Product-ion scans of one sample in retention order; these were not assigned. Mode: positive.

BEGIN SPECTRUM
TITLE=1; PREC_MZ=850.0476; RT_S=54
Mass  abundance
219.994  6
299.940  6
523.952  6
626.273  5
675.979  8
693.993  12
695.993  5
808.002  100
808.995  18
850.039  16
END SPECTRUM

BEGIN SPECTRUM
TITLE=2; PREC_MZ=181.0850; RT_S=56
Mass  abundance
97.970  94
113.966  36
115.983  20
118.942  24
123.042  22
131.977  29
141.959  39
146.938  18
159.970  100
163.942  47
END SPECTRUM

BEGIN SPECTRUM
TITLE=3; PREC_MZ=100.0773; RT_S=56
Mass  abundance
96.531  18
100.076  100
END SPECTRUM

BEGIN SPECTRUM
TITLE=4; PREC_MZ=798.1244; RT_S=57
Mass  abundance
160.077  100
161.078  10
174.035  6
177.107  39
349.301  6
574.820  6
602.021  7
617.001  6
622.027  17
691.910  6
END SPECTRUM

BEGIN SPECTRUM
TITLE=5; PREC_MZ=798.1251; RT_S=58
Mass  abundance
130.064  6
143.075  7
160.077  100
161.080  9
177.102  72
461.870  7
555.896  6
570.390  7
622.038  15
623.048  6
END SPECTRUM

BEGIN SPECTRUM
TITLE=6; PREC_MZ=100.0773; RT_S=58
Mass  abundance
80.994  9
82.064  2
82.938  7
83.050  9
90.949  5
100.078  100
END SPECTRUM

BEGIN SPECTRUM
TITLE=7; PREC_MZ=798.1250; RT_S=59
Mass  abundance
160.077  100
161.079  9
177.061  4
177.103  73
178.010  4
187.984  4
449.996  4
571.819  5
622.027  16
623.035  4
END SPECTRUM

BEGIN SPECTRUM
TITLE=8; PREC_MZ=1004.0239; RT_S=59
Mass  abundance
261.800  9
267.106  7
331.218  7
355.059  9
406.773  8
644.025  9
774.210  8
943.991  100
945.014  28
946.420  8
END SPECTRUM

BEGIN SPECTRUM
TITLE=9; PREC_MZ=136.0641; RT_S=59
Mass  abundance
90.946  11
106.993  10
117.939  8
118.945  45
125.003  7
128.939  14
136.062  100
END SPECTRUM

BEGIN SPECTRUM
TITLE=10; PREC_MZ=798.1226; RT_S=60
Mass  abundance
160.076  100
161.080  9
177.103  62
178.107  12
287.952  4
288.912  3
572.814  4
578.429  3
622.039  20
706.007  7
END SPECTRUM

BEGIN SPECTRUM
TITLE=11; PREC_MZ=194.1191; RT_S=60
Mass  abundance
84.961  66
105.964  21
130.967  17
138.068  36
148.991  40
151.948  18
164.989  33
166.002  21
166.987  25
194.118  100
END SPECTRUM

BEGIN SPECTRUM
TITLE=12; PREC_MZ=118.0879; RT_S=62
Mass  abundance
85.943  3
104.030  4
118.087  100
END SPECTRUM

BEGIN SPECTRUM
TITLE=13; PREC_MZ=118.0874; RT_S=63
Mass  abundance
85.949  4
86.994  6
90.948  2
98.939  5
99.046  11
114.960  6
118.088  100
END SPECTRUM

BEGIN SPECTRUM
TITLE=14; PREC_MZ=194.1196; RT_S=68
Mass  abundance
84.960  83
88.955  20
114.024  24
130.966  43
148.991  29
149.011  41
164.985  100
165.010  33
166.987  80
183.012  26
END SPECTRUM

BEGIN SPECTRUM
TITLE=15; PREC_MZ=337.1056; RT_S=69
Mass  abundance
116.930  15
132.961  15
160.080  20
160.994  14
229.964  20
244.932  17
281.022  14
300.985  17
329.196  14
337.105  100
END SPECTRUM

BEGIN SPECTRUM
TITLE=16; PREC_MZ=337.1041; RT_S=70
Mass  abundance
143.004  15
160.061  14
172.889  12
178.986  13
182.960  16
275.122  11
308.888  13
311.193  12
330.886  13
337.107  100
END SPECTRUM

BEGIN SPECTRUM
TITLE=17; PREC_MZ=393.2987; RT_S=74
Mass  abundance
84.955  14
101.064  21
158.974  19
183.032  22
214.990  16
238.902  21
238.974  22
331.230  19
362.391  23
393.304  100
END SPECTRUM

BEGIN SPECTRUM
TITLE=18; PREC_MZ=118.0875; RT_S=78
Mass  abundance
82.942  6
88.932  3
90.950  4
114.958  7
118.088  100
END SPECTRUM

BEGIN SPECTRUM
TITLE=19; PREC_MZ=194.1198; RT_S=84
Mass  abundance
84.961  86
128.985  52
130.968  44
135.044  46
148.979  37
148.990  43
164.985  28
166.986  38
174.991  37
194.116  100
END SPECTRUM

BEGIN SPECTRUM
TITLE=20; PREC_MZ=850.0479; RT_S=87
Mass  abundance
228.913  10
245.936  11
247.939  7
319.930  8
675.985  7
679.470  10
740.395  8
808.004  100
808.861  6
809.011  15
END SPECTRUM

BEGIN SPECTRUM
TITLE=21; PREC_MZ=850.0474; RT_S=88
Mass  abundance
212.912  13
214.920  11
227.921  11
299.936  10
443.818  11
546.297  11
563.973  15
675.981  11
808.003  100
850.059  16
END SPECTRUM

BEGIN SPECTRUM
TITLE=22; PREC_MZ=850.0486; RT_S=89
Mass  abundance
227.929  10
245.936  10
299.935  9
307.976  8
403.062  8
646.858  8
807.997  100
808.055  17
808.994  43
850.050  19
END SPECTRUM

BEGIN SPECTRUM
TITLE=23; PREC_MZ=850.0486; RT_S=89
Mass  abundance
245.939  6
411.933  5
451.962  5
583.971  6
622.018  5
675.978  7
690.973  5
808.005  100
809.000  12
850.047  26
END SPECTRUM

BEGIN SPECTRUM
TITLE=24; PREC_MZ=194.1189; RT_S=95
Mass  abundance
84.961  100
128.987  25
130.965  69
135.048  69
148.975  35
164.986  44
166.988  49
169.964  29
183.021  32
194.119  57
END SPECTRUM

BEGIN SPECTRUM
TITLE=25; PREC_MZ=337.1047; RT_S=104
Mass  abundance
95.088  10
218.866  10
244.877  11
261.868  13
301.929  13
306.959  11
309.921  12
311.194  13
314.859  18
337.107  100
END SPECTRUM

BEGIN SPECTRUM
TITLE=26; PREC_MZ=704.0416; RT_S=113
Mass  abundance
236.812  8
288.755  9
330.286  11
419.885  18
530.842  12
547.300  9
576.094  9
644.015  100
645.010  11
646.027  10
END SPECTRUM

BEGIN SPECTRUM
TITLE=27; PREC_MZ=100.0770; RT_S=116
Mass  abundance
79.019  4
80.974  16
100.078  100
END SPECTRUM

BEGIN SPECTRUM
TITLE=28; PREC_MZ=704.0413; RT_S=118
Mass  abundance
214.953  8
257.926  9
289.948  8
314.916  9
454.131  8
582.359  11
608.663  9
644.013  100
645.010  16
646.025  8
END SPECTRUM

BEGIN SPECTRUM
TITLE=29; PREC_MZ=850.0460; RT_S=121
Mass  abundance
154.998  15
227.926  36
248.923  9
323.051  9
449.954  12
675.978  11
707.277  8
808.002  100
809.005  16
850.047  20
END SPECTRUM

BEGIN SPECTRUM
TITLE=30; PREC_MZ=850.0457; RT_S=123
Mass  abundance
115.038  7
175.986  9
185.943  7
230.927  9
236.956  8
245.939  8
431.944  8
808.003  100
809.004  14
850.048  15
END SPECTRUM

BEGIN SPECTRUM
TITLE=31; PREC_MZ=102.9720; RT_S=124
Mass  abundance
79.020  23
84.961  100
85.962  11
88.026  13
97.026  9
102.972  12
END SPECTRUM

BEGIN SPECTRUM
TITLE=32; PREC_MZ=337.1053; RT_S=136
Mass  abundance
85.064  15
222.934  16
231.029  13
239.021  14
239.048  22
243.954  13
244.948  14
293.066  15
295.200  21
337.107  100
END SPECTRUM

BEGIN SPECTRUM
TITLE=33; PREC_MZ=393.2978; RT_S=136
Mass  abundance
149.023  70
223.037  68
250.003  68
253.051  80
258.987  100
283.912  90
291.829  95
319.066  85
321.894  80
329.852  80
END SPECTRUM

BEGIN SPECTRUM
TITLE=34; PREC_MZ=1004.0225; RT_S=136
Mass  abundance
83.021  6
435.059  4
713.747  4
810.198  4
861.145  4
943.991  100
944.979  19
945.023  13
945.967  8
946.011  7
END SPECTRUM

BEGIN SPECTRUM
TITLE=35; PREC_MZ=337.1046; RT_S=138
Mass  abundance
83.022  14
97.043  21
174.901  18
190.994  14
222.921  16
238.015  16
245.001  19
272.145  19
317.147  14
337.102  100
END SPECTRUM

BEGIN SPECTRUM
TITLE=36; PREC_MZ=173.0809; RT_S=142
Mass  abundance
82.945  7
84.960  100
85.963  7
115.074  7
125.987  29
126.950  12
143.998  7
145.967  7
149.005  8
173.082  31
END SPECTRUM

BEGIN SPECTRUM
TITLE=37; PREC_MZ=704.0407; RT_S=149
Mass  abundance
410.332  9
465.993  8
466.826  12
489.784  8
530.772  8
558.886  8
600.312  9
644.010  100
645.010  14
646.019  8
END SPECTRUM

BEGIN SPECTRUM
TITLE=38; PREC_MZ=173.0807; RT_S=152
Mass  abundance
84.961  100
125.988  12
126.941  17
128.937  22
134.944  15
143.997  26
153.949  14
161.995  16
167.972  13
173.080  42
END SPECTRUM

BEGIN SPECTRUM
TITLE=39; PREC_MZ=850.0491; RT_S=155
Mass  abundance
227.930  12
299.925  9
357.951  8
563.950  12
655.977  9
676.016  9
808.004  100
808.997  30
810.001  9
850.040  14
END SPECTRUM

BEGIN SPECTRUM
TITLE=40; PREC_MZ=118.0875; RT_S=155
Mass  abundance
85.945  3
90.905  4
90.936  4
100.934  2
118.088  100
END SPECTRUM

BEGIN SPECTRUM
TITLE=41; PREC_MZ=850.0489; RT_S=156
Mass  abundance
225.932  23
297.928  11
299.924  25
320.917  17
328.961  10
472.932  10
675.980  24
808.009  100
809.002  53
850.049  26
END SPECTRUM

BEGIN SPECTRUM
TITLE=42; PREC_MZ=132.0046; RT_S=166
Mass  abundance
80.007  8
84.961  100
87.063  10
90.903  9
102.973  13
109.046  9
111.022  10
115.077  8
121.025  8
122.022  7
END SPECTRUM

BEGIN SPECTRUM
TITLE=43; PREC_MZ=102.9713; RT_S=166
Mass  abundance
79.020  27
84.959  15
85.030  11
88.024  100
97.031  37
END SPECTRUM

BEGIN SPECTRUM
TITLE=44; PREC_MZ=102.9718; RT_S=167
Mass  abundance
77.008  10
79.020  28
79.076  7
84.960  37
87.871  6
88.000  2
88.026  100
88.047  3
97.030  48
99.026  9
END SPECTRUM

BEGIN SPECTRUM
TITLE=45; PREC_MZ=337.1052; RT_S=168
Mass  abundance
151.012  17
158.912  11
177.014  22
219.981  15
230.957  13
239.025  12
278.179  11
318.941  15
331.212  11
337.109  100
END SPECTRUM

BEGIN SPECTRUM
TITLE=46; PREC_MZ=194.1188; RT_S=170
Mass  abundance
135.046  47
148.992  9
151.110  7
152.953  8
158.928  9
164.984  14
169.959  15
170.973  11
181.966  9
194.120  100
END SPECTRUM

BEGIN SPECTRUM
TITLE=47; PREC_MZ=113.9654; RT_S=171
Mass  abundance
87.049  10
90.949  14
91.045  19
91.060  15
91.087  5
97.063  18
100.944  31
108.960  11
113.966  100
END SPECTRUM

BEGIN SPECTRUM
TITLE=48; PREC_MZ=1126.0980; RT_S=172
Mass  abundance
144.078  9
146.062  33
188.072  99
189.072  22
205.098  100
206.102  14
209.082  6
250.909  8
922.001  56
923.021  7
END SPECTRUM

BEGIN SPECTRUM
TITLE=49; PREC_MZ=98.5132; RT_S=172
Mass  abundance
83.945  28
87.004  41
88.949  43
96.011  100
END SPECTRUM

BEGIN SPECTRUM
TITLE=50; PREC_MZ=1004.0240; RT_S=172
Mass  abundance
88.074  10
188.074  11
383.049  8
429.893  9
656.813  9
728.220  11
772.747  9
943.917  8
943.986  100
944.996  35
END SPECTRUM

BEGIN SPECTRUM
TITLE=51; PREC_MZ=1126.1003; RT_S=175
Mass  abundance
118.064  5
146.061  20
159.091  6
188.072  100
189.071  10
205.098  84
206.102  14
209.078  5
789.989  6
922.006  41
END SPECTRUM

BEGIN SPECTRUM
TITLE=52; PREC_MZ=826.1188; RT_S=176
Mass  abundance
144.082  5
146.069  8
188.070  20
205.099  29
209.080  9
290.945  5
503.960  5
622.027  100
623.031  27
695.171  5
END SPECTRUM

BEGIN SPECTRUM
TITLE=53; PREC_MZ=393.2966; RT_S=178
Mass  abundance
149.015  12
218.017  13
227.926  16
234.842  15
238.170  12
279.951  14
309.832  32
312.963  16
327.126  14
393.296  100
END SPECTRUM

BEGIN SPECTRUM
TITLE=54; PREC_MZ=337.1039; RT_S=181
Mass  abundance
156.890  9
195.994  12
244.880  11
267.126  13
275.069  9
291.069  10
303.977  18
308.991  13
334.235  15
337.109  100
END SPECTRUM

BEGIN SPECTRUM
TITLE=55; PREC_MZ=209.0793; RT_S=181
Mass  abundance
84.081  13
149.011  11
154.961  13
156.998  10
181.034  9
184.119  12
190.977  8
192.104  9
199.029  13
209.080  100
END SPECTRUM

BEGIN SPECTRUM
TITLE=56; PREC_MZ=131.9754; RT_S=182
Mass  abundance
82.984  26
84.017  17
84.960  100
86.992  15
88.015  13
98.015  15
102.973  37
112.029  16
113.967  16
122.024  21
END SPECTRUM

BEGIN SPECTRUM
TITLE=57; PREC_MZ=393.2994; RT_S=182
Mass  abundance
149.023  12
168.896  15
192.859  15
200.852  10
247.257  15
307.135  13
329.934  11
339.158  11
347.190  13
393.300  100
END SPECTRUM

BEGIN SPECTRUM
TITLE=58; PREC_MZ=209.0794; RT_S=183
Mass  abundance
125.990  19
131.003  24
149.023  17
149.062  21
186.968  21
190.954  14
191.085  19
199.980  15
202.972  14
209.079  100
END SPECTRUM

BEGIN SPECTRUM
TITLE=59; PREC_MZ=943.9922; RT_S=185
Mass  abundance
140.074  11
316.855  14
361.038  12
389.948  10
396.331  11
640.595  10
662.297  11
710.088  12
723.244  10
943.986  100
END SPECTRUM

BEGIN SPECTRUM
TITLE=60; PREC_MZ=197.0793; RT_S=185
Mass  abundance
83.012  17
98.975  16
102.968  16
123.043  37
136.081  25
149.961  22
156.961  17
172.182  19
173.984  32
197.079  100
END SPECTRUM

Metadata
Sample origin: Mus musculus
Instrument: maXis 4G
Study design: Plasma from portal vein and peripheral blood of germ-free and specific-pathogen-free mice was profiled to see how the gut microbiota shapes circulating metabolites such as bile acids. Each sample was run undiluted and at 10x dilution.
Material: peripheral blood plasma
Extract: methanol
Dose: 10x dilution
Setting: germ-free
Data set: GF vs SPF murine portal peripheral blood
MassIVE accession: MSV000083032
